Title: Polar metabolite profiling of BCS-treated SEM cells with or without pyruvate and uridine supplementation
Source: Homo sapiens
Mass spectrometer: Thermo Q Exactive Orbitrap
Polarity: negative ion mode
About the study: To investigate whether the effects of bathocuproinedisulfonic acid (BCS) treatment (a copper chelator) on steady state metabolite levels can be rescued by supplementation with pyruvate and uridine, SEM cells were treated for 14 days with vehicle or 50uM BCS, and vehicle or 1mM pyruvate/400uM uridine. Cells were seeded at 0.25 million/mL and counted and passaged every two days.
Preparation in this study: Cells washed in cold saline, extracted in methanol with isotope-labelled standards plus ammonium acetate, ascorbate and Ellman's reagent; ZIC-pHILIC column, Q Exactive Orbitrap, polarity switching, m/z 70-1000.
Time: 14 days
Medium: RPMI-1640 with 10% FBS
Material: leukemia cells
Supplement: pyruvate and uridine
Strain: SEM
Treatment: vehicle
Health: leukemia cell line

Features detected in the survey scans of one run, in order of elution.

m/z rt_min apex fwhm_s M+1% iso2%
595.088 10.98 7.2e4 11 - -
426.032 10.98 7.1e4 8 - -
127.040 10.98 6.5e4 12 - -
573.107 10.98 6.2e4 8 - -
261.948 11.00 8.3e5 15 7 9
459.001 11.00 4.4e5 9 17 -
310.988 11.00 1.5e5 30 - -
445.004 11.00 9.1e4 8 - -
135.025 11.00 6.2e5 9 - -
228.996 11.00 5.1e5 14 9 -
365.084 11.00 5.1e5 16 17 5
88.988 11.00 4.4e5 15 - -
157.012 11.00 3.0e5 17 - -
135.071 11.00 3.0e5 12 - -
452.991 11.00 1.8e5 9 19 10
135.022 11.00 1.7e5 9 - -
228.984 11.00 6.5e4 18 - -
172.986 11.00 6.1e4 8 - -
598.103 11.00 6.0e4 6 - -
422.976 11.02 1.6e5 14 - -
182.997 11.03 1.8e5 11 - -
217.035 11.03 9.9e4 17 - -
423.254 11.03 9.2e4 9 - -
416.041 11.03 8.7e4 12 - -
109.041 11.03 6.9e4 9 - -
241.144 11.03 6.6e4 12 - -
581.092 11.03 6.4e4 16 - -
423.082 11.05 2.3e5 15 - -
422.946 11.05 7.8e4 15 - -
117.019 11.05 9.5e5 11 - -
332.062 11.05 7.3e5 17 - -
135.034 11.05 3.9e5 18 - -
422.992 11.05 3.0e5 14 - -
135.073 11.05 2.5e5 8 - -
279.051 11.05 2.0e5 12 7 -
534.969 11.05 1.5e5 8 21 -
438.981 11.05 1.4e5 11 - -
105.757 11.05 9.8e4 15 - -
135.045 11.05 7.7e4 14 - -
168.984 11.05 6.4e4 20 - -
100.040 11.05 6.1e4 49 - -
199.134 11.05 6.0e4 24 - -
456.993 11.08 7.6e5 12 15 -
96.970 11.08 7.2e5 63 - -
99.009 11.08 5.8e5 17 - -
415.037 11.08 5.6e5 12 - -
379.033 11.08 5.2e5 24 14 -
112.988 11.08 4.0e5 14 - -
351.038 11.08 3.4e5 26 - -
134.989 11.08 2.6e5 9 - -
307.047 11.08 1.6e5 11 10 -
378.036 11.08 1.5e5 18 - -
135.038 11.08 1.2e5 9 - -
129.030 11.08 1.1e5 111 - -
350.041 11.08 1.0e5 24 - -
148.994 11.08 8.8e4 69 - -
424.054 11.08 8.4e4 31 - -
422.787 11.08 8.0e4 15 - -
363.068 11.08 7.6e4 20 - -
423.246 11.08 7.1e4 5 - -
164.056 11.08 6.7e4 17 - -
735.982 11.10 5.4e5 15 36 -
135.025 11.10 4.9e5 9 - -
795.056 11.10 1.2e5 11 - -
187.061 11.10 6.3e4 12 - -
197.977 11.13 2.6e5 11 - -
516.973 11.13 1.5e5 9 57 -
185.112 11.13 1.4e5 165 - -
757.968 11.13 9.5e4 27 - -
744.086 11.13 8.8e4 11 - -
751.964 11.13 7.2e4 17 - -
198.003 11.13 6.5e4 11 - -
282.020 11.15 2.8e5 11 - -
545.968 11.15 2.3e5 15 25 22
371.539 11.15 6.2e4 5 - -
426.021 11.16 9.3e5 15 11 3
368.008 11.16 4.5e5 12 17 6
134.047 11.16 2.0e5 17 - -
78.959 11.16 2.0e5 17 - -
257.981 11.16 1.5e5 5 - -
158.925 11.16 1.2e5 11 - -
364.041 11.16 1.2e5 16 - -
546.502 11.16 1.1e5 6 23 -
367.486 11.16 9.3e4 5 - -
549.938 11.16 6.5e4 20 - -
576.031 11.16 6.2e4 12 - -
392.904 11.18 1.3e5 11 - -
146.025 11.18 1.1e5 122 - -
143.035 11.18 8.6e4 12 - -
587.030 11.18 8.4e4 12 - -
189.052 11.18 8.0e4 11 - -
363.038 11.20 7.8e5 17 - -
289.115 11.20 1.8e5 9 6 -
587.979 11.21 2.2e5 12 30 -
74.991 11.21 2.1e5 188 - -
264.474 11.21 2.1e5 10 - -
362.041 11.21 2.0e5 18 - -
261.966 11.21 1.1e5 12 - -
563.936 11.21 9.7e4 9 - -
100.040 11.21 9.7e4 67 - -
625.940 11.21 7.4e4 23 - -
573.964 11.21 7.4e4 12 - -
74.025 11.21 7.3e4 29 - -
155.071 11.21 7.2e4 53 - -
402.995 11.23 1.2e6 12 9 2
390.036 11.23 7.2e5 3 - -
425.038 11.23 4.6e5 23 - -
87.009 11.23 3.9e5 17 - -
213.007 11.23 1.6e5 12 - -
175.035 11.23 1.6e5 5 - -
90.971 11.23 1.0e5 54 - -
213.186 11.23 7.7e4 70 - -
141.092 11.23 7.6e4 67 - -
281.464 11.23 6.4e4 12 - -
503.054 11.23 6.4e4 5 - -
257.981 11.25 1.5e5 3 - -
241.012 11.26 2.6e5 9 9 -
372.003 11.26 2.4e5 12 16 -
353.009 11.26 1.6e5 12 - -
134.988 11.26 1.3e5 12 - -
254.991 11.26 1.1e5 9 - -
580.025 11.26 9.9e4 11 - -
566.081 11.26 7.4e4 19 - -
129.019 11.28 1.3e6 9 - -
112.988 11.28 3.8e5 8 - -
198.004 11.28 9.1e4 6 - -
199.098 11.28 7.5e4 46 - -
86.025 11.28 7.0e4 61 - -
294.179 11.28 6.9e4 129 - -
112.999 11.28 6.0e4 18 - -
346.056 11.30 6.1e4 23 - -
132.030 11.31 2.7e5 12 - -
175.035 11.31 2.5e5 8 - -
239.060 11.33 2.5e5 116 - -
135.037 11.33 9.3e4 17 - -
187.061 11.33 6.4e4 52 - -
135.025 11.36 1.7e5 14 - -
424.041 11.36 1.0e5 21 - -
93.019 11.36 9.3e4 99 - -
102.020 11.36 6.2e4 9 - -
426.041 11.36 6.0e4 21 - -
388.966 11.38 8.8e4 26 - -
106.996 11.38 6.4e5 52 - -
197.977 11.38 3.0e5 31 - -
239.003 11.38 8.5e4 29 - -
118.041 11.38 8.0e4 66 - -
135.971 11.38 7.1e4 58 - -
392.036 11.40 3.2e5 5 25 -
319.048 11.40 6.3e4 13 - -
115.076 11.41 7.6e5 133 - -
257.981 11.41 5.0e5 3 12 16
364.991 11.41 4.3e5 3 11 -
166.040 11.41 1.1e5 115 - -
146.046 11.41 8.6e4 29 - -
602.987 11.41 7.3e4 3 - -
350.975 11.41 6.8e4 6 - -
197.912 11.44 1.2e5 29 - -
201.113 11.44 7.5e4 67 - -
117.056 11.44 6.2e4 28 - -
154.975 11.46 3.3e5 11 - -
335.006 11.46 1.8e5 9 15 -
206.030 11.46 1.3e5 15 - -
303.016 11.46 1.3e5 7 - -
175.031 11.46 1.3e5 44 - -
175.017 11.46 1.2e5 21 - -
422.038 11.46 9.7e4 15 - -
235.046 11.46 8.7e4 11 - -
546.987 11.46 6.3e4 14 - -
154.996 11.46 6.1e4 26 - -
303.083 11.48 7.4e5 9 13 -
285.073 11.48 2.8e5 9 11 -
118.998 11.49 1.2e6 12 - -
367.052 11.49 3.4e5 21 - -
578.960 11.49 2.7e5 17 27 14
184.986 11.49 1.8e5 14 - -
362.996 11.49 1.2e5 12 22 -
351.057 11.49 1.0e5 3 - -
365.035 11.49 9.1e4 15 - -
257.030 11.49 7.3e4 13 - -
295.031 11.49 7.1e4 10 - -
245.039 11.49 6.7e4 8 - -
75.009 11.51 7.9e5 221 - -
149.009 11.51 2.8e5 12 - -
135.024 11.51 1.0e5 11 - -
245.030 11.51 7.4e4 10 - -
100.985 11.54 7.2e4 61 - -
335.043 11.56 1.6e5 16 - -
198.060 11.56 1.5e5 43 - -
154.003 11.56 8.3e4 18 - -
402.011 11.58 3.2e5 11 - -
147.030 11.59 8.5e5 6 - -
426.069 11.59 3.5e5 18 16 6
425.073 11.59 9.3e4 12 - -
197.914 11.61 1.5e5 20 - -
408.059 11.61 1.2e5 31 - -
168.981 11.61 1.2e5 11 - -
127.076 11.61 8.0e4 44 - -
192.023 11.61 7.9e4 8 - -
183.103 11.61 7.2e4 38 - -
177.092 11.61 6.8e4 49 - -
